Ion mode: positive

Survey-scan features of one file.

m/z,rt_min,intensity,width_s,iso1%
115.968,9.71,2.2e1,22,-
102.095,9.71,1.8e1,8,-
102.125,9.71,5.1e0,6,-
303.882,9.72,1.2e1,5,-
186.964,9.72,4.1e1,8,-
100.510,9.72,3.1e1,45,-
201.008,9.77,2.0e1,5,-
176.972,9.77,5.1e0,3,-
159.977,9.78,1.1e1,3,-
111.520,9.79,1.9e1,10,-
183.085,9.79,8.1e0,6,-
139.992,9.80,2.8e1,8,-
110.519,9.81,7.1e0,8,-
185.983,9.83,1.1e1,3,-
159.976,9.83,1.4e1,3,-
169.973,9.84,1.1e1,3,-
201.011,9.85,2.8e1,6,-
142.967,9.87,1.4e1,6,-
112.517,9.88,1.2e1,4,-
165.990,9.88,9.1e0,2,-
102.507,9.88,5.3e0,3,-
140.999,9.89,1.2e1,7,-
112.958,9.89,1.4e1,2,-
113.016,9.90,1.1e1,3,-
115.965,9.91,1.9e1,4,-
101.010,9.91,6.1e0,4,-
130.969,9.92,4.6e1,38,-
140.958,9.92,1.3e1,4,-
101.074,9.92,8.0e0,9,-
102.036,9.92,5.4e0,6,-
154.996,9.93,3.1e1,3,-
139.989,9.93,2.8e1,7,-
145.938,9.93,1.2e1,5,-
224.000,9.93,6.1e0,2,-
115.968,9.94,2.6e1,9,-
184.989,9.94,1.8e1,5,-
129.968,9.94,5.2e0,4,-
158.010,9.94,1.7e1,6,-
102.093,9.94,1.5e1,7,-
155.001,9.95,2.8e1,3,-
185.988,9.95,1.3e1,8,-
112.967,9.96,1.8e1,6,-
117.965,9.98,1.3e1,6,-
128.956,9.99,3.9e1,15,-
183.085,9.99,1.4e1,5,-
171.995,10.00,1.5e1,4,-
186.962,10.00,4.3e1,13,-
111.985,10.00,2.3e1,10,-
184.986,10.00,1.7e1,4,-
415.215,10.00,8.5e0,5,-
110.021,10.01,3.2e1,8,-
138.985,10.01,6.1e0,4,-
201.014,10.02,2.4e1,10,-
102.033,10.02,7.2e0,6,-
114.973,10.03,1.5e1,12,-
101.074,10.04,8.1e0,4,-
241.886,10.05,1.7e1,4,-
140.995,10.05,1.0e1,6,-
169.975,10.05,7.4e0,5,-
101.509,10.06,8.1e0,4,-
116.980,10.07,5.1e0,4,-
137.973,10.09,1.0e1,4,-
223.996,10.11,9.1e0,4,-
113.018,10.12,1.3e1,10,-
143.047,10.13,7.1e0,4,-
112.521,10.15,1.0e1,8,-
446.246,10.15,6.1e0,4,-
102.092,10.16,1.5e1,5,-
731.302,10.16,2.9e1,7,-
699.354,10.17,3.2e1,3,-
261.226,10.17,2.7e1,6,-
415.213,10.17,1.2e1,4,-
241.888,10.19,2.6e1,10,-
138.980,10.19,6.4e0,4,-
659.362,10.20,4.8e1,9,-
184.994,10.20,1.4e1,5,-
145.932,10.20,1.0e1,5,-
140.958,10.20,7.1e0,6,-
111.984,10.21,1.7e1,4,-
569.256,10.21,1.1e1,8,-
732.304,10.21,1.0e1,7,-
369.152,10.21,9.1e0,3,-
696.426,10.21,9.1e0,5,-
111.119,10.21,7.1e0,4,-
243.893,10.21,1.0e1,3,-
354.282,10.22,2.9e1,5,-
460.276,10.22,1.3e1,8,-
243.221,10.23,1.0e1,4,-
117.934,10.23,6.1e0,4,-
365.647,10.24,7.1e0,4,-
102.094,10.26,1.4e1,13,-
171.999,10.26,7.5e0,5,-
154.998,10.27,3.1e1,4,-
699.364,10.27,5.0e1,13,-
354.277,10.27,3.1e1,5,-
366.153,10.27,3.0e1,13,50
368.150,10.27,2.3e1,8,-
701.335,10.27,1.6e1,4,-
125.967,10.27,1.0e1,7,-
117.956,10.27,6.1e0,3,-
147.966,10.28,7.6e0,6,-
102.015,10.28,7.5e0,8,-
165.984,10.29,7.1e0,5,-
143.964,10.30,2.4e1,5,-
158.006,10.30,1.9e1,14,-
111.118,10.30,1.0e1,2,-
184.990,10.31,1.9e1,7,-
100.014,10.31,1.2e1,10,-
142.964,10.31,1.0e1,8,-
303.893,10.32,8.1e0,4,-
101.008,10.32,7.1e0,3,-
130.968,10.32,3.3e1,10,-
335.260,10.33,2.5e1,8,-
142.995,10.33,7.1e0,4,-
695.412,10.34,2.9e1,13,-
112.519,10.35,1.3e1,11,-
452.255,10.35,6.2e0,5,-
114.077,10.35,6.1e0,7,-
155.000,10.36,3.1e1,5,-
112.959,10.36,1.7e1,3,-
124.961,10.36,6.1e0,8,-
113.019,10.37,1.3e1,7,-
303.878,10.37,7.1e0,3,-
111.983,10.40,1.7e1,8,-
262.236,10.40,1.2e1,6,-
113.017,10.41,1.6e1,10,-
112.521,10.41,1.6e1,5,-
159.971,10.41,1.1e1,7,-
102.031,10.41,5.4e0,8,-
186.958,10.42,3.4e1,2,-
571.250,10.42,1.7e1,8,-
143.961,10.42,1.6e1,4,-
660.372,10.43,2.4e1,11,-
732.303,10.43,3.3e1,7,-
705.335,10.43,3.0e1,6,-
677.383,10.43,2.7e1,4,-
182.981,10.43,2.7e1,6,-
706.842,10.43,9.1e0,4,-
139.991,10.44,2.8e1,5,-
111.521,10.44,2.2e1,11,-
568.244,10.44,1.8e1,5,-
705.859,10.44,1.5e1,5,-
182.986,10.46,2.5e1,6,-
258.890,10.46,8.1e0,3,-
368.152,10.47,3.8e1,5,-
734.318,10.47,1.1e1,5,-
142.966,10.47,1.0e1,5,-
101.014,10.47,6.1e0,6,-
366.152,10.48,4.7e1,8,-
165.996,10.50,8.1e0,2,-
303.891,10.50,7.1e0,3,-
101.008,10.50,6.1e0,6,-
185.987,10.51,1.2e1,4,-
114.968,10.51,7.2e0,8,-
201.008,10.52,2.5e1,4,-
478.299,10.52,7.1e0,5,-
102.094,10.53,1.4e1,6,-
101.509,10.53,8.1e0,9,-
185.993,10.54,1.3e1,2,-
163.994,10.54,7.1e0,4,-
158.004,10.54,2.0e1,6,-
117.963,10.54,1.1e1,15,-
112.957,10.54,8.1e0,3,-
111.987,10.55,1.5e1,4,-
101.071,10.55,7.8e0,4,-
595.303,10.57,1.0e1,4,-
114.974,10.57,7.6e0,4,-
110.524,10.57,7.1e0,8,-
130.005,10.57,7.1e0,5,-
143.962,10.58,2.6e1,5,-
115.967,10.58,2.5e1,19,-
111.519,10.58,1.8e1,7,-
114.020,10.59,7.5e0,3,-
155.000,10.60,3.1e1,5,-
102.021,10.60,8.2e0,4,-
201.015,10.61,2.2e1,6,-
112.517,10.61,1.3e1,7,-
169.983,10.61,1.1e1,6,-
100.013,10.62,1.2e1,5,-
156.971,10.62,9.8e0,3,-
142.989,10.63,1.1e1,4,-
113.016,10.63,1.0e1,3,-
336.267,10.63,9.9e0,2,-
287.625,10.63,6.1e0,2,-
149.952,10.64,6.1e0,3,-
701.370,10.65,9.1e0,4,-
275.210,10.66,8.1e0,4,-
186.961,10.67,3.8e1,10,-
111.522,10.67,2.6e1,18,-
368.146,10.67,1.5e1,5,-
101.506,10.67,9.1e0,5,-
101.076,10.67,7.8e0,5,-
521.273,10.67,7.1e0,3,-
515.313,10.68,1.4e1,3,-
367.643,10.68,1.0e1,5,-
101.071,10.68,7.1e0,6,-
155.000,10.71,3.3e1,4,-
102.014,10.71,1.1e1,5,-
229.155,10.71,6.1e0,6,-
731.301,10.71,3.7e1,4,-
